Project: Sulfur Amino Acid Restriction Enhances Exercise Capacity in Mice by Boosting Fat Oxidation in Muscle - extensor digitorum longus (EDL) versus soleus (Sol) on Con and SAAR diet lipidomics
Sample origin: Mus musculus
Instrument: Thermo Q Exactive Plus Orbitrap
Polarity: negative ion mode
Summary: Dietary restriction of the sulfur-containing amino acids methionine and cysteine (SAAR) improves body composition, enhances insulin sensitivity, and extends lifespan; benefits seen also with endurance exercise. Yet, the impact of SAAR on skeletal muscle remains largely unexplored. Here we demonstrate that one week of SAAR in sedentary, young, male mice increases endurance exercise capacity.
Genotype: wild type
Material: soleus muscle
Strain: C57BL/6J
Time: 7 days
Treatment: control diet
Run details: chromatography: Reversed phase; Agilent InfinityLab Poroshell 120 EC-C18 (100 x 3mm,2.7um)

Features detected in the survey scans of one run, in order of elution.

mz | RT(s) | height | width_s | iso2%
469.284 | 476 | 3.9e5 | 11 | -
430.353 | 476 | 3.0e5 | 17 | -
555.391 | 476 | 2.8e5 | 51 | -
236.988 | 476 | 2.0e5 | 10 | -
701.391 | 476 | 2.0e5 | 56 | -
292.164 | 476 | 1.6e5 | 28 | -
443.244 | 476 | 1.5e5 | 7 | -
555.322 | 478 | 9.5e5 | 21 | -
554.302 | 478 | 3.6e5 | 15 | -
531.273 | 478 | 3.2e5 | 10 | -
403.262 | 478 | 2.9e5 | 11 | -
383.317 | 478 | 2.8e5 | 22 | -
449.290 | 478 | 1.6e5 | 28 | -
380.252 | 478 | 1.6e5 | 40 | -
551.396 | 478 | 1.4e5 | 67 | -
558.292 | 478 | 1.4e5 | 6 | -
313.275 | 479 | 1.2e6 | 10 | -
481.353 | 479 | 3.3e5 | 54 | -
607.423 | 479 | 2.2e5 | 13 | -
393.265 | 479 | 2.2e5 | 67 | -
581.297 | 479 | 2.2e5 | 8 | -
584.272 | 479 | 2.1e5 | 8 | -
373.045 | 479 | 1.7e5 | 7 | -
455.338 | 480 | 1.3e6 | 13 | -
354.338 | 480 | 7.5e5 | 8 | -
703.407 | 480 | 6.2e5 | 11 | -
451.343 | 480 | 5.3e5 | 22 | -
857.684 | 480 | 4.1e5 | 7 | -
476.338 | 480 | 3.3e5 | 11 | -
552.309 | 480 | 3.2e5 | 8 | -
431.293 | 480 | 2.7e5 | 8 | -
977.682 | 480 | 2.6e5 | 8 | -
540.331 | 480 | 2.5e5 | 7 | -
495.369 | 480 | 2.4e5 | 58 | -
202.109 | 480 | 2.0e5 | 18 | -
452.294 | 480 | 1.6e5 | 6 | -
484.373 | 480 | 1.6e5 | 24 | -
661.353 | 480 | 1.5e5 | 14 | -
749.412 | 480 | 1.4e5 | 14 | -
414.359 | 482 | 1.4e6 | 8 | -
